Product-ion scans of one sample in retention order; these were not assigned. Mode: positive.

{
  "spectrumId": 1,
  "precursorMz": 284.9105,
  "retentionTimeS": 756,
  "peak_mz": [116.1020,116.9567,128.1038,151.9619,227.2025,230.8472,230.8896,233.8991,242.2824,243.2961,247.2452,251.1386,259.8972,261.8691,261.8925,263.8976,279.8687,279.9066,280.8593,283.1896,283.2212,283.2653],
  "y": [136,186,136,158,136,140,140,163,163,195,145,145,163,145,765,303,140,1000,145,208,348,434]
}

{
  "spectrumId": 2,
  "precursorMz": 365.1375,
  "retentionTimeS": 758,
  "peak_mz": [149.0236,158.9593,167.0227,190.9037,191.0632,195.9921,237.0150,270.9621,280.9625,282.8202,288.9181,291.1421,292.8361,305.2430,306.1844,332.1688,340.1974,346.1674,363.1655,363.1986,363.2307,365.1371],
  "y": [70,78,42,38,42,38,50,43,48,33,38,45,33,47,43,38,53,40,50,62,37,1000]
}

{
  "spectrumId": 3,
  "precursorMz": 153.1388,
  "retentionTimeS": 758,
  "peak_mz": [110.0214,110.0613,112.1374,133.9302,153.1369],
  "y": [82,76,68,62,1000]
}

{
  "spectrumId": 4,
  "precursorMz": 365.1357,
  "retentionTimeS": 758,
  "peak_mz": [82.9450,99.1163,111.0799,119.9752,131.9847,149.1368,152.9808,195.1237,198.9670,217.9329,239.1180,243.0989,248.9855,273.1402,291.9772,292.9074,322.1758,322.6766,327.2326,334.9680,363.2862,365.1335],
  "y": [37,108,35,40,40,46,46,38,33,35,56,76,49,37,33,58,61,41,46,44,78,1000]
}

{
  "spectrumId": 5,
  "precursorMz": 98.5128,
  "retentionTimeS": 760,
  "peak_mz": [87.0076,88.0034,88.0229,97.0102],
  "y": [132,283,151,1000]
}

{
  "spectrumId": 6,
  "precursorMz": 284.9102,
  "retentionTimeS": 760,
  "peak_mz": [118.9670,155.9810,187.0225,210.8732,212.8769,228.8997,236.8786,238.8816,238.9375,241.8721,247.8657,248.9188,251.9132,258.0958,259.8861,261.8955,279.9014,280.9044,281.8907,283.1589,283.2132,283.2607],
  "y": [383,299,271,271,364,402,308,617,243,318,318,290,318,355,280,738,514,411,280,449,262,1000]
}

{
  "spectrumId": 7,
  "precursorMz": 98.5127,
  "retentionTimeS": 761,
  "peak_mz": [83.0846,87.0061,88.0041,95.9798,97.0117],
  "y": [120,229,367,205,1000]
}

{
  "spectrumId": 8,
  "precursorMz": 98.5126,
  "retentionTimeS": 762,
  "peak_mz": [74.9386,80.9695,88.0071,90.9465,91.0132,96.0072,97.0093],
  "y": [70,160,101,82,121,148,1000]
}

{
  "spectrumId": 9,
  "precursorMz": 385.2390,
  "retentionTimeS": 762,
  "peak_mz": [80.9472,135.9876,146.0000,156.0396,175.0328,229.0009,243.1188,265.1608,321.3170,338.3125,338.3526,341.1920,355.1913,365.6772,369.1638,375.1753,376.2422,383.1335,383.1765,383.2194,383.2840,385.2386],
  "y": [73,71,71,66,81,66,68,84,104,81,89,124,78,84,106,78,78,68,73,154,324,1000]
}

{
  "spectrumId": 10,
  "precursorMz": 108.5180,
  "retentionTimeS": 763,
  "peak_mz": [90.9468,96.0081,97.0080,98.0113,107.0146],
  "y": [193,193,322,1000,207]
}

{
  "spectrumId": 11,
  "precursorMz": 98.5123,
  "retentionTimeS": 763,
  "peak_mz": [83.9979,87.0041,88.0053],
  "y": [692,577,1000]
}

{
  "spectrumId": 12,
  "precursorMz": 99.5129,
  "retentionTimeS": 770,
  "peak_mz": [74.9369,78.9990,87.0045,88.0054,88.9059,89.0036,92.9490,96.0079,96.9591,97.0090,97.0327,98.0075],
  "y": [114,102,173,666,79,118,157,51,138,1000,224,339]
}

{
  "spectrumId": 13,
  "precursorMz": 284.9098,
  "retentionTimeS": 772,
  "peak_mz": [116.9699,192.8754,202.9910,218.9130,219.9328,228.8999,230.8852,233.9049,240.8830,242.2780,247.9427,251.9090,253.9119,259.8979,261.8978,275.1568,279.9030,280.9082,281.8477,281.9037,283.1551,283.2232],
  "y": [244,129,129,149,174,259,159,308,144,348,129,333,149,134,209,134,1000,289,224,388,388,144]
}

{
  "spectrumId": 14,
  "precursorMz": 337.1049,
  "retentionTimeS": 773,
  "peak_mz": [93.0706,149.1324,151.0896,157.0179,179.0711,179.0956,182.0488,184.8923,193.0791,235.1498,240.9369,294.9130,296.1690,300.7043,314.6636,319.2390,319.9365,322.6800,329.8933,335.1678,335.2264,337.1046],
  "y": [66,72,80,61,80,78,55,58,91,80,61,78,86,75,97,64,78,58,69,94,83,1000]
}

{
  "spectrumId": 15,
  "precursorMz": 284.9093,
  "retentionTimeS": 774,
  "peak_mz": [81.0665,116.9719,129.9935,192.9067,230.8876,233.8938,237.1429,238.8786,240.8728,242.2857,243.2870,246.9054,251.9139,256.8908,259.8860,261.8944,270.9175,279.9011,281.9005,283.1492,283.1875,283.2642],
  "y": [171,412,165,159,165,212,224,171,165,953,176,182,441,477,271,1000,159,888,159,312,518,506]
}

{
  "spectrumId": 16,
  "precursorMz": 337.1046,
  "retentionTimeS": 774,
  "peak_mz": [97.0986,109.0991,111.1072,123.1138,127.0206,139.1522,156.9204,165.0561,207.0988,221.1512,242.1430,272.9317,295.2025,309.9389,313.1899,314.0591,314.7564,317.2131,334.9671,335.1665,335.2163,337.1039],
  "y": [70,87,90,81,64,113,87,87,78,81,110,90,72,72,99,81,104,67,72,107,159,1000]
}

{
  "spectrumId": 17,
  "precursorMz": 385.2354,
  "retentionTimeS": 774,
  "peak_mz": [94.9387,97.0655,114.0937,119.9748,125.9750,162.1329,170.9021,178.8801,182.1029,226.2321,233.9914,244.9811,287.1509,318.8211,324.3425,338.3386,339.3430,341.1884,343.8073,382.4144,383.2791,385.2374],
  "y": [79,112,97,86,86,97,105,112,109,82,127,101,82,142,150,371,94,97,97,86,809,1000]
}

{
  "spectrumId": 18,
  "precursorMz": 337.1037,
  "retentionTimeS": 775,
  "peak_mz": [90.9797,121.0979,123.1165,125.0206,171.0172,180.0673,221.1636,248.9556,249.1905,278.9291,286.6967,298.6747,319.2306,319.2887,321.2280,326.1744,327.1884,335.1295,335.1716,335.2159,335.2730,337.1062],
  "y": [43,34,40,31,49,39,57,34,37,39,51,37,43,43,34,42,42,42,33,226,51,1000]
}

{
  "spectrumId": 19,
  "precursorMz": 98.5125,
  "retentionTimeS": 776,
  "peak_mz": [74.9410,81.0454,92.9441,97.0101],
  "y": [122,70,45,1000]
}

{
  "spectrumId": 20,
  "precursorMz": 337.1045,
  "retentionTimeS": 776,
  "peak_mz": [90.9768,95.0427,124.8716,135.1143,140.1085,162.9101,193.0816,204.1950,219.9901,221.2232,222.8706,223.1791,234.8495,275.1974,284.1900,296.3207,315.3047,319.2382,334.3871,335.1531,335.2242,337.1055],
  "y": [97,108,78,97,175,126,78,115,86,78,130,112,97,115,190,97,100,97,141,152,130,1000]
}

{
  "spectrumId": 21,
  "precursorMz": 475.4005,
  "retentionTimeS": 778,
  "peak_mz": [119.0009,121.9543,137.0085,153.0023,155.0193,171.0123,175.0388,190.9008,216.9303,223.1224,225.1160,239.1104,286.0448,304.1021,391.3108,457.2364,459.3038,472.3354,473.1709,473.2259,473.2921,475.4018],
  "y": [39,33,57,125,132,260,34,34,32,51,33,55,32,42,62,44,33,161,35,36,63,1000]
}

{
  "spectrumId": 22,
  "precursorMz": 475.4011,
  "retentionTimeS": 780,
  "peak_mz": [80.9508,129.9950,137.0109,152.9812,153.0032,154.0077,155.0182,171.0145,172.9983,189.0271,190.9069,239.1167,255.2790,327.1929,387.7966,391.3056,436.9821,472.2987,472.3381,473.2718,473.3159,475.4022],
  "y": [55,58,162,63,109,69,67,254,51,53,56,58,55,60,55,93,69,78,116,118,162,1000]
}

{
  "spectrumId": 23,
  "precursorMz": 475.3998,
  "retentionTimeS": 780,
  "peak_mz": [121.0160,137.0089,153.0072,171.0125,172.0145,173.0123,184.8878,190.8986,245.8927,336.8783,346.2420,398.7304,407.2247,422.9299,428.8451,452.2850,464.8479,472.3428,473.2677,473.3102,473.3878,475.4007],
  "y": [72,113,107,427,107,54,47,72,39,53,43,38,46,39,53,68,57,56,138,118,45,1000]
}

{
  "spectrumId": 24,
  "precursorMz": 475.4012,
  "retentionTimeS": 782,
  "peak_mz": [137.0086,153.0026,155.0210,171.0126,173.1240,189.0274,190.9039,190.9322,217.1017,223.1188,287.0626,312.1381,316.6624,336.9694,367.2048,391.3158,443.3227,445.3049,472.2712,473.2824,473.4979,475.4052],
  "y": [80,98,95,440,53,65,49,64,49,127,58,53,49,47,47,56,49,55,60,122,51,1000]
}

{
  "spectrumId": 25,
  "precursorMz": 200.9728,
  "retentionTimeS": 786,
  "peak_mz": [125.9580,134.9999,140.0669,142.9929,151.1435,155.9756,161.0799,161.1104,175.0039,177.9533,178.9630,179.9571,179.9780,182.9654,200.9742],
  "y": [60,108,125,108,91,185,78,82,103,220,82,95,91,86,1000]
}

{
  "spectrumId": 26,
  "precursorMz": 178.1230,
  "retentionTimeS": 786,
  "peak_mz": [95.0154,117.9792,120.0839,135.9249,137.1102,137.9226,145.1014,153.9371,167.8883,171.9464,171.9656,178.1242],
  "y": [44,50,116,104,97,167,66,170,66,63,201,1000]
}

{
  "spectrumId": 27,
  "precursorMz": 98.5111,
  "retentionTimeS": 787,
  "peak_mz": [78.9970,86.9985,88.0033,88.9509],
  "y": [529,356,1000,333]
}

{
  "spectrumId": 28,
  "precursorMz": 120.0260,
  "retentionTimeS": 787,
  "peak_mz": [94.0078,97.0115,101.0111,106.0158,109.0166,111.0195,118.0195,120.0238],
  "y": [286,572,633,490,592,530,530,1000]
}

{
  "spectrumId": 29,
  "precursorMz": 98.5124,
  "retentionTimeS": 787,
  "peak_mz": [87.0035,88.0042,94.9439,97.0112],
  "y": [182,303,62,1000]
}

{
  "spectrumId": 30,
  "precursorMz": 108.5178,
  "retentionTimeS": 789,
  "peak_mz": [87.0038,90.9477,97.0112,98.0145,106.0163],
  "y": [146,102,366,1000,244]
}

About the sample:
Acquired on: maXis
Run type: blank
Dataset: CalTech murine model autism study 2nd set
